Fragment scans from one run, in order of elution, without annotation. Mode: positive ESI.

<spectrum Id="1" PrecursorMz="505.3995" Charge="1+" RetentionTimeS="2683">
<mz>223.109 267.024 281.103 281.952 283.078 283.927 298.969 305.290 319.179 429.124 445.365 447.394 459.275 460.352 487.453 488.415 489.239 497.340</mz>
<ab>8 8 20 9 14 7 8 6 10 9 9 10 24 100 34 15 9 12</ab>
</spectrum>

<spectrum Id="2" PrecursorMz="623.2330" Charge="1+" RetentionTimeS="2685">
<mz>216.986 291.053 313.272 356.096 371.050 372.126 511.351 535.094 559.531 560.391 563.322 566.269 567.370 577.478 578.553 604.510 605.464 606.333</mz>
<ab>18 19 65 19 37 78 24 27 17 18 35 22 100 48 29 32 72 42</ab>
</spectrum>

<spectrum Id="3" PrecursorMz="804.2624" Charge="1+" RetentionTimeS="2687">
<mz>183.964 281.068 297.065 355.033 371.078 418.297 429.093 444.306 445.188 503.129 519.242 605.617 619.598 663.627 741.076 745.620 785.819 786.696</mz>
<ab>100 48 15 50 48 13 55 23 48 80 34 29 63 40 54 16 14 52</ab>
</spectrum>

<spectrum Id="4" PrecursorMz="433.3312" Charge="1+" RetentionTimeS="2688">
<mz>85.077 99.115 127.104 141.086 149.002 209.044 210.954 275.084 289.103 293.172 307.188 318.907 320.922 321.987 322.919 345.160 415.313 416.323</mz>
<ab>35 16 59 66 18 5 7 100 98 26 28 6 56 6 43 7 17 6</ab>
</spectrum>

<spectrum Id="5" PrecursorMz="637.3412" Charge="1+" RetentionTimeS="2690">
<mz>311.123 337.193 353.224 367.226 375.103 385.209 417.180 431.209 432.236 581.266</mz>
<ab>4 4 6 12 41 4 4 100 3 9</ab>
</spectrum>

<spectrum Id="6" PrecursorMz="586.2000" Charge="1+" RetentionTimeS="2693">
<mz>237.079 238.080 239.076 240.077 241.072 313.096</mz>
<ab>70 42 100 24 18 6</ab>
</spectrum>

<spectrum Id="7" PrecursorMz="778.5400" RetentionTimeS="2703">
<mz>184.036 361.368 418.270 743.032 760.606</mz>
<ab>100 7 19 5 14</ab>
</spectrum>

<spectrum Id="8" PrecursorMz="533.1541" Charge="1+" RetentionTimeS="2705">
<mz>237.017 311.090 473.430 487.224 488.307 514.527 515.425</mz>
<ab>100 33 3 3 5 5 14</ab>
</spectrum>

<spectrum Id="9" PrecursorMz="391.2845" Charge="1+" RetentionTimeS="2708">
<mz>71.104 113.088 149.007 167.008 261.035 279.154 373.380</mz>
<ab>13 31 95 20 24 100 5</ab>
</spectrum>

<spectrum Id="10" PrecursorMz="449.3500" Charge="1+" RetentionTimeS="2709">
<mz>85.071 99.052 141.058 142.038 143.050 148.988 149.948 289.079 290.091 291.107 307.200 308.123 309.163 393.103 404.250 431.295 432.305 433.075</mz>
<ab>20 17 64 52 12 12 10 41 86 100 5 23 24 4 5 20 4 5</ab>
</spectrum>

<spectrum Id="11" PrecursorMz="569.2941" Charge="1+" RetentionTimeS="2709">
<mz>401.107 457.170 513.232</mz>
<ab>20 100 12</ab>
</spectrum>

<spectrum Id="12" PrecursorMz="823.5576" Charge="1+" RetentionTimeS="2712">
<mz>95.086 102.091 104.107 120.966 124.036 124.999 146.982 184.073 185.076 194.870 222.014 246.906 283.243 305.980 311.236 341.305 385.274 646.455</mz>
<ab>4 4 30 14 5 8 7 100 10 3 23 4 3 91 9 14 7 7</ab>
</spectrum>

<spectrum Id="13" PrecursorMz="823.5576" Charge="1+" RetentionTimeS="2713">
<mz>184.058 222.011 305.970 311.305 341.401 385.358 479.296 550.605 628.622 638.677 721.685 722.543 763.500 764.684 787.523 788.563 805.505 806.574</mz>
<ab>16 16 58 13 18 36 8 11 18 38 11 11 8 17 15 9 100 21</ab>
</spectrum>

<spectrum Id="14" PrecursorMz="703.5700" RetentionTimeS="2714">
<mz>184.000 185.000 185.990 685.570</mz>
<ab>100 28 11 21</ab>
</spectrum>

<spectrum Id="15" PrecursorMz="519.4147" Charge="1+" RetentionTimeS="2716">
<mz>207.141 281.146 308.275 361.194 392.276 415.171 416.089 455.380 456.423 459.456 473.540 474.349 475.389 477.845 483.452 501.542 502.810 503.509</mz>
<ab>7 12 8 10 14 42 16 9 8 21 17 66 20 9 9 100 62 11</ab>
</spectrum>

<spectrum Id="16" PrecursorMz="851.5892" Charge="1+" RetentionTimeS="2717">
<mz>324.236 385.221 496.301 566.290 607.544 806.499</mz>
<ab>27 18 5 24 100 32</ab>
</spectrum>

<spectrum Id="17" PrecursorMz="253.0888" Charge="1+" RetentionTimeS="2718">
<mz>147.125 153.092 163.195 165.203 169.123 175.193 179.098 193.116 195.036 195.921 197.208 207.207 209.199 210.153 211.026 217.138 225.167 235.198</mz>
<ab>5 6 4 3 8 3 4 18 61 4 11 9 4 7 97 15 5 100</ab>
</spectrum>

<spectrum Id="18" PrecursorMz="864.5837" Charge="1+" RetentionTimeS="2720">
<mz>258.110 324.334 355.079 563.131 601.688 607.536 679.619 723.685 724.688 763.628 766.675 777.515 779.473 801.208 804.689 806.585 832.561 846.544</mz>
<ab>29 9 10 12 18 24 100 11 16 27 8 17 12 25 8 10 25 28</ab>
</spectrum>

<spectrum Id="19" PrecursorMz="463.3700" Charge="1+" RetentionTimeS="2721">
<mz>85.092 141.122 142.050 155.065 156.087 289.161 290.107 291.099 304.105 305.155 308.207 309.139 322.123 323.235 333.168 351.193 445.511 446.157</mz>
<ab>26 48 36 36 34 20 57 55 47 55 20 25 25 26 26 76 77 100</ab>
</spectrum>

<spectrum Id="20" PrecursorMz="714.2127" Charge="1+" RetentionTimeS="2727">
<mz>154.902 211.030 265.174 303.302 321.354 355.128 371.064 375.238 393.232 401.295 419.371 449.338 457.224 475.383 577.506 578.562 669.325 696.564</mz>
<ab>36 25 44 22 14 82 99 64 73 16 21 38 17 20 100 68 98 14</ab>
</spectrum>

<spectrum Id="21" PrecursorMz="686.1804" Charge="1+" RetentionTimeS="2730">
<mz>149.045 184.073 221.084 223.064 225.043 266.999 281.051 285.010 299.062 341.018 343.016 355.070 357.067 359.028 360.028 361.026 371.102 429.088</mz>
<ab>8 3 5 24 13 5 16 33 27 12 5 100 4 18 5 9 4 10</ab>
</spectrum>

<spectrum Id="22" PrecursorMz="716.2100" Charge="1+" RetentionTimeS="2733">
<mz>184.024 353.371 355.137 356.130 357.087 371.167 372.142 373.147 393.251 575.568 578.759 579.663 580.652 656.851 657.534 671.510 697.526 698.632</mz>
<ab>100 5 19 13 17 19 11 24 4 6 7 9 4 4 6 8 5 11</ab>
</spectrum>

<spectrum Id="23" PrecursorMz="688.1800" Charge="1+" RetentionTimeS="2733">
<mz>149.045 184.073 223.064 225.047 281.050 283.049 285.010 286.009 287.005 299.063 301.058 355.070 356.071 357.068 359.032 360.027 361.025 431.085</mz>
<ab>8 10 29 13 19 11 30 10 15 23 16 71 49 100 9 8 14 11</ab>
</spectrum>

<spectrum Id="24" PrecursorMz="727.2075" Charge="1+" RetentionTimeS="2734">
<mz>95.086 97.102 109.101 121.101 123.117 135.116 146.982 147.984 184.073 185.077 439.226 521.455 522.458 543.440 544.440</mz>
<ab>5 4 4 4 4 3 100 4 32 3 5 20 17 11 10</ab>
</spectrum>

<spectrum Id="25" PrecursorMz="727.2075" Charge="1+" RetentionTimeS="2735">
<mz>184.068 543.413 544.499 629.631 667.448 668.456 682.547</mz>
<ab>6 14 10 13 100 64 6</ab>
</spectrum>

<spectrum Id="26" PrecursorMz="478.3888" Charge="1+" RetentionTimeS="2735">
<mz>97.065 100.112 108.059 109.101 113.060 125.019 149.024 152.994 154.159 156.175 169.086 173.192 184.072 285.879 301.357 393.806 419.256 460.338</mz>
<ab>70 100 36 37 41 31 91 32 73 38 38 33 59 32 29 32 45 78</ab>
</spectrum>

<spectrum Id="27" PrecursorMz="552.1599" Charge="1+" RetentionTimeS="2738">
<mz>237.058 503.136 534.955</mz>
<ab>100 25 23</ab>
</spectrum>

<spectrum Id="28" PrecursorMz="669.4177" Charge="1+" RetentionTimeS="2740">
<mz>416.106 431.105 432.138 484.399 503.149 504.091 522.081 545.557 563.292 564.140 571.603 605.600 606.489 611.424 613.386 623.550 624.481 651.543</mz>
<ab>11 38 76 18 15 77 12 14 44 100 27 12 20 10 83 12 45 31</ab>
</spectrum>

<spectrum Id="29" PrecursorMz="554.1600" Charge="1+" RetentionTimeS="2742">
<mz>100.112 237.079 238.080 239.076 255.232</mz>
<ab>4 100 36 59 4</ab>
</spectrum>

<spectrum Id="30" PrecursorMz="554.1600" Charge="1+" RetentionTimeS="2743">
<mz>237.056 238.026 239.046 239.829 491.476 505.078 509.564 535.638 536.512 537.173</mz>
<ab>100 38 74 3 4 50 5 5 20 39</ab>
</spectrum>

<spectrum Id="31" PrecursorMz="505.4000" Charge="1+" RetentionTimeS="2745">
<mz>195.122 221.064 281.008 282.065 283.008 284.050 341.244 343.063 400.929 417.112 445.398 447.316 460.359 469.383 487.414 488.342 489.154 497.185</mz>
<ab>11 9 64 27 100 17 10 19 10 59 15 19 87 13 65 26 32 16</ab>
</spectrum>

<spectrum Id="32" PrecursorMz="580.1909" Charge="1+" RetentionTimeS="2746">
<mz>237.103 239.199 265.305 266.266 439.290 477.383 482.583 499.422 502.992 517.460 519.365 520.414 522.503 535.491 550.440 561.608 562.500 563.791</mz>
<ab>25 23 21 27 23 21 19 22 26 35 19 18 23 87 16 59 100 42</ab>
</spectrum>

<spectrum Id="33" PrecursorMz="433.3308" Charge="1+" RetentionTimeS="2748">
<mz>98.984 149.023 208.953 210.950</mz>
<ab>100 34 12 17</ab>
</spectrum>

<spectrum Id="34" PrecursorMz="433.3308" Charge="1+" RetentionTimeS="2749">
<mz>85.082 99.070 127.043 141.068 149.001 208.912 210.967 275.037 289.153 293.151 307.179 318.989 320.914 321.918 322.873 345.109 415.303 416.359</mz>
<ab>33 15 58 70 21 6 6 100 87 27 24 6 43 5 42 3 13 4</ab>
</spectrum>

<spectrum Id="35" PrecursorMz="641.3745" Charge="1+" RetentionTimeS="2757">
<mz>195.008 456.442 483.444 506.249 517.508 536.231 560.513 565.429 577.658 578.549 581.274 583.433 595.666 596.446 605.674 622.898 623.537 624.646</mz>
<ab>100 16 11 12 31 11 9 11 12 22 14 9 15 18 13 10 38 14</ab>
</spectrum>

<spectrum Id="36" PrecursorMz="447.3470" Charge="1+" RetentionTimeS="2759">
<mz>85.105 99.083 141.087 149.076 289.075 307.179</mz>
<ab>16 14 59 12 100 26</ab>
</spectrum>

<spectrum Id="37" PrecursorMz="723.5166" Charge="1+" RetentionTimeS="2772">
<mz>91.006 146.981 148.998 184.073 185.077 207.961 224.943 249.156 271.864 292.235 375.254 491.694 540.475 575.514 584.828 664.466</mz>
<ab>3 14 4 63 13 3 4 3 3 4 4 4 100 5 4 35</ab>
</spectrum>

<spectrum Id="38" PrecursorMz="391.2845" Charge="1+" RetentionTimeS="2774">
<mz>113.074 148.972 166.966 261.021 279.107 373.267</mz>
<ab>32 100 23 23 93 9</ab>
</spectrum>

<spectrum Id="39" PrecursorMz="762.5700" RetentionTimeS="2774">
<mz>184.039 371.133 431.153 505.082 506.312 577.534 579.134 590.587 621.539 622.481 704.516 706.551 711.095 727.134 730.645 744.605 745.597 762.566</mz>
<ab>33 4 4 9 5 100 12 4 56 4 17 7 5 52 4 14 4 10</ab>
</spectrum>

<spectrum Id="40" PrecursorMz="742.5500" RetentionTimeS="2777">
<mz>183.971 353.234 504.103 524.382 577.449 599.621 601.617 618.525 641.540 644.503 649.501 679.474 683.426 684.493 696.408 697.568 724.490 725.688</mz>
<ab>79 7 6 5 5 6 67 7 11 5 14 10 94 6 37 100 34 6</ab>
</spectrum>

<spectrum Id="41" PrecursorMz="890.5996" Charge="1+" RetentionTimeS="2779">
<mz>258.100 350.417 591.599 617.602 624.477 627.697 633.589 651.848 691.636 705.658 750.493 789.694 803.482 827.705 830.528 832.689 856.041 872.728</mz>
<ab>53 18 13 12 10 30 100 9 9 89 18 29 26 16 13 21 9 21</ab>
</spectrum>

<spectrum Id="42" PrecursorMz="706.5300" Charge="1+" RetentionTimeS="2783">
<mz>184.073 185.077 186.078</mz>
<ab>100 24 11</ab>
</spectrum>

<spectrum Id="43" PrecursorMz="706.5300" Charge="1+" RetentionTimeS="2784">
<mz>183.988 184.958 185.990</mz>
<ab>100 31 14</ab>
</spectrum>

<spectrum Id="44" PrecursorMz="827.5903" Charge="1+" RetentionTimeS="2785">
<mz>95.086 102.055 121.101 135.117 146.982 184.073 279.268 324.290 644.472</mz>
<ab>4 100 4 3 3 13 11 4 6</ab>
</spectrum>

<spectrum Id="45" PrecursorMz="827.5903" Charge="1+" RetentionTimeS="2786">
<mz>324.241 361.244 496.333 542.278 583.518 767.487 768.508 781.676 782.546 809.515</mz>
<ab>27 15 9 34 100 8 9 3 30 7</ab>
</spectrum>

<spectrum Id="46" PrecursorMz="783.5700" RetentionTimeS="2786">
<mz>102.055 184.073 185.077 195.003 584.512 589.521 611.503</mz>
<ab>11 100 13 28 8 6 4</ab>
</spectrum>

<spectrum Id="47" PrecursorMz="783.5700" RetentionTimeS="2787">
<mz>184.035 194.960 471.276 510.602 583.558 584.645 589.682 599.574 611.547 642.644 671.613 682.630 709.532 723.574 724.582 765.605 766.521 783.580</mz>
<ab>44 11 8 21 18 100 12 13 32 23 8 14 11 8 14 45 9 22</ab>
</spectrum>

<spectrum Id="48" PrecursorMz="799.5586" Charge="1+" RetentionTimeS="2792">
<mz>95.060 108.882 130.108 144.153 184.073 185.077 193.037 219.175 304.285 307.118 343.398 360.393 363.178 462.268 470.675 552.503 592.800</mz>
<ab>3 3 3 3 100 5 23 13 3 5 3 3 10 4 3 6 3</ab>
</spectrum>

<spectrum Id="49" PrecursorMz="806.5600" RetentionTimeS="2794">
<mz>184.021 185.000 186.037 222.006 422.235 589.651 621.632 665.515 704.466 705.509 743.271 788.654</mz>
<ab>100 19 5 7 6 32 4 5 4 3 3 10</ab>
</spectrum>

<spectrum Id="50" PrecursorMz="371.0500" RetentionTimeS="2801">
<mz>128.980 147.035 195.002 241.238 259.185 267.033 295.085 311.014 325.165 329.027 353.101 355.110</mz>
<ab>11 10 24 13 37 4 10 11 4 100 23 31</ab>
</spectrum>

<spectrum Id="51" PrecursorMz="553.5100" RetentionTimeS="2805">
<mz>123.065 124.038 125.047 137.050 138.102 139.132 151.112 165.165 221.225 222.197 239.148 240.164 241.147 298.333 504.126 535.575 536.231 553.504</mz>
<ab>5 2 3 4 2 1 3 1 5 4 36 40 10 2 3 2 3 100</ab>
</spectrum>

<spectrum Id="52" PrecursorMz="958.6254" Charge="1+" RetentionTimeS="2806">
<mz>286.908 524.553 553.508 617.554 643.775 651.706 652.514 653.573 655.162 702.317 770.606 822.692 859.937 876.581 877.578 900.669 913.846 940.780</mz>
<ab>4 6 5 4 4 4 18 100 3 3 4 3 7 4 7 5 3 13</ab>
</spectrum>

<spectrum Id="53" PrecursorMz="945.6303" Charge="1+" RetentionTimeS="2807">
<mz>219.214 261.134 279.198 362.178 524.363 564.463 579.468 580.398 615.325 624.508 676.463 725.628 770.606 783.610 799.639 826.480 909.835 927.762</mz>
<ab>28 9 30 28 7 5 6 9 5 100 5 12 6 5 22 7 7 10</ab>
</spectrum>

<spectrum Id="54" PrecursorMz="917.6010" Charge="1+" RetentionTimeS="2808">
<mz>195.028 219.210 470.447 471.318 551.446 564.408 580.345 629.708 632.535 657.606 743.558 799.595 857.873 858.596 872.730 899.697 900.581 917.604</mz>
<ab>84 32 51 19 25 35 20 34 21 26 25 100 37 24 20 66 32 49</ab>
</spectrum>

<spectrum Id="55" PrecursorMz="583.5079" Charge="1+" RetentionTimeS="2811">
<mz>203.143 267.143 269.168 271.212 277.136 279.205 285.236 287.224 425.390 491.458 509.566 520.414 525.438 534.097 538.471 547.541 565.498 566.479</mz>
<ab>10 11 22 8 7 100 20 8 10 26 23 9 7 27 6 9 58 7</ab>
</spectrum>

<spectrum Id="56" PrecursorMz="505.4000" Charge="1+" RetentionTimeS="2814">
<mz>195.107 281.111 282.071 282.998 417.064 419.405 431.330 442.294 445.387 447.427 459.235 460.335 469.434 486.895 487.525 488.364 489.174 496.939</mz>
<ab>9 53 27 74 36 12 12 11 13 10 10 100 11 26 95 16 23 9</ab>
</spectrum>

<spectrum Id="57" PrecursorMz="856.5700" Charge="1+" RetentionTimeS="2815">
<mz>184.014 184.993 186.014 671.589 769.602 838.801</mz>
<ab>100 30 10 38 9 4</ab>
</spectrum>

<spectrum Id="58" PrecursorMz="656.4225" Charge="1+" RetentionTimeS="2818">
<mz>443.177 499.240 555.302 611.364</mz>
<ab>5 100 67 15</ab>
</spectrum>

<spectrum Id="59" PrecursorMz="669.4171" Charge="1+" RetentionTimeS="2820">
<mz>194.949 431.107 432.099 474.049 484.423 504.099 522.134 544.508 545.502 563.942 571.463 606.484 611.359 613.271 623.440 624.431 651.365 652.470</mz>
<ab>19 31 100 38 19 48 26 19 16 75 18 21 86 41 26 87 63 23</ab>
</spectrum>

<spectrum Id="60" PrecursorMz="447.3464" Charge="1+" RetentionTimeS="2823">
<mz>85.096 99.092 141.068 148.975 289.040 307.154</mz>
<ab>17 16 67 7 100 29</ab>
</spectrum>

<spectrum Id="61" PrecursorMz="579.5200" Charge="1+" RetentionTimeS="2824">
<mz>135.074 137.166 149.069 152.147 239.242 240.167 241.199 247.218 248.210 249.236 265.235 266.217 267.228 321.376 322.343 323.290 504.487 505.600</mz>
<ab>10 8 7 7 41 45 14 19 19 8 66 100 51 12 21 12 8 26</ab>
</spectrum>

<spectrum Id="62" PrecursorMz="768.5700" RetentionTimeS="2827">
<mz>184.073 239.237 313.274 551.503</mz>
<ab>20 5 11 100</ab>
</spectrum>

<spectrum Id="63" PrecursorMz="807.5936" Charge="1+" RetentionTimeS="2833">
<mz>184.000 184.959 186.068 231.033 517.547 526.298 535.549 577.611 578.597 591.514 609.625 623.534 627.586 667.616 689.532 707.593 745.545 790.584</mz>
<ab>89 12 15 13 8 11 13 33 21 17 100 100 8 23 9 23 21 43</ab>
</spectrum>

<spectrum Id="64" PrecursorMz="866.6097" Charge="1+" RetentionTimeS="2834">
<mz>258.095 565.276 577.597 593.622 609.582 622.687 655.339 681.606 765.583 785.803 803.102 803.832 806.532 808.730 821.078 821.797 830.505 848.640</mz>
<ab>100 18 8 16 92 23 10 75 42 12 17 13 9 8 7 12 11 50</ab>
</spectrum>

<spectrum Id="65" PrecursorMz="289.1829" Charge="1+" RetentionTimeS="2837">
<mz>107.047 114.047 121.163 161.079 171.119 179.101 201.185 203.183 209.253 224.971 229.182 231.207 233.200 244.213 245.150 247.064 271.217 272.169</mz>
<ab>25 6 7 12 10 12 6 6 9 10 13 14 6 9 11 10 100 24</ab>
</spectrum>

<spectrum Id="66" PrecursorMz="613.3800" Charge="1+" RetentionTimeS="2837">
<mz>444.180 445.184 499.240 500.243 501.246 556.305 557.309</mz>
<ab>8 11 6 47 100 5 23</ab>
</spectrum>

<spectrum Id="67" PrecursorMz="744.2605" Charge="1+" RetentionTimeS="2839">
<mz>184.016 223.125 281.067 297.097 341.097 355.124 371.054 429.054 445.130 519.131 651.119 666.073 667.125 681.210 684.584</mz>
<ab>4 3 7 6 5 26 22 100 42 6 8 4 34 31 3</ab>
</spectrum>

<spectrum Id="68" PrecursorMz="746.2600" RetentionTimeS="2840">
<mz>184.056 355.169 356.149 357.169 371.122 373.093 429.140 430.117 431.109 445.089 446.175 447.109 575.552 653.249 669.152 683.170 728.583 729.525</mz>
<ab>25 3 5 5 7 7 17 12 33 9 6 15 100 5 20 20 17 3</ab>
</spectrum>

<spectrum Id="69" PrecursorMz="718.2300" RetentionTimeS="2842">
<mz>184.068 283.007 355.159 356.059 357.078 371.088 372.194 373.115 429.057 430.180 431.093 445.154 446.135 447.073 521.088 653.138 669.054 683.185</mz>
<ab>11 5 8 8 13 15 10 17 26 21 65 14 9 32 6 12 100 59</ab>
</spectrum>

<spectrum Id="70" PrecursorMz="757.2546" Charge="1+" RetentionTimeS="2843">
<mz>146.982 154.143 163.798 180.943 184.073 185.076 186.077 205.170 316.900 319.156 341.264 431.277 459.236 466.418 529.204 580.526 647.396 706.944</mz>
<ab>5 4 4 4 100 22 13 5 4 4 4 5 5 4 4 4 5 4</ab>
</spectrum>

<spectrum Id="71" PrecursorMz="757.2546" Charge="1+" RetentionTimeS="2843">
<mz>184.026 185.044 186.081 311.239 415.165 487.220 497.393 532.334 565.558 663.701 694.637 697.583 698.654 699.638 738.794 739.605 740.268</mz>
<ab>100 26 10 4 3 4 3 3 7 6 7 31 28 9 8 15 4</ab>
</spectrum>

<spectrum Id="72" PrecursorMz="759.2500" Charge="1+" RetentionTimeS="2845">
<mz>184.024 185.006 281.058 282.069 299.174 341.075 356.442 429.183 430.168 503.244 504.214 550.419 680.098 699.642 700.621 703.332 740.757 741.570</mz>
<ab>100 6 22 9 5 4 4 9 12 12 35 4 5 10 13 4 6 10</ab>
</spectrum>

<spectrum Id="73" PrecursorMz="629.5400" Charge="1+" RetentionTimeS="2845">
<mz>203.125 269.199 270.161 341.302 342.304 343.280 344.231 629.531</mz>
<ab>3 5 6 56 100 54 4 4</ab>
</spectrum>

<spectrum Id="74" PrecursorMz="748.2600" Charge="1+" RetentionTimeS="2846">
<mz>184.012 357.170 373.103 430.148 431.069 432.114 433.083 447.202 448.171 449.113 496.343 576.567 577.594 670.677 671.325 685.327 729.847 730.523</mz>
<ab>72 22 27 30 100 59 79 33 26 29 19 60 40 31 81 79 41 44</ab>
</spectrum>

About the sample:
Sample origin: Mus musculus
Acquired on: LTQ Orbitrap Velos
Study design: Mouse lungs were collected after infection with wild-type H7N9 influenza virus, mutant H7N9 viruses or mock inoculum. Lipidomics was measured at 1, 2, 4 and 7 days post infection to follow the host lipid response over time.
Method: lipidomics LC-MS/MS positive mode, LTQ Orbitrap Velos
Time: 7 days
Material: lung
Study: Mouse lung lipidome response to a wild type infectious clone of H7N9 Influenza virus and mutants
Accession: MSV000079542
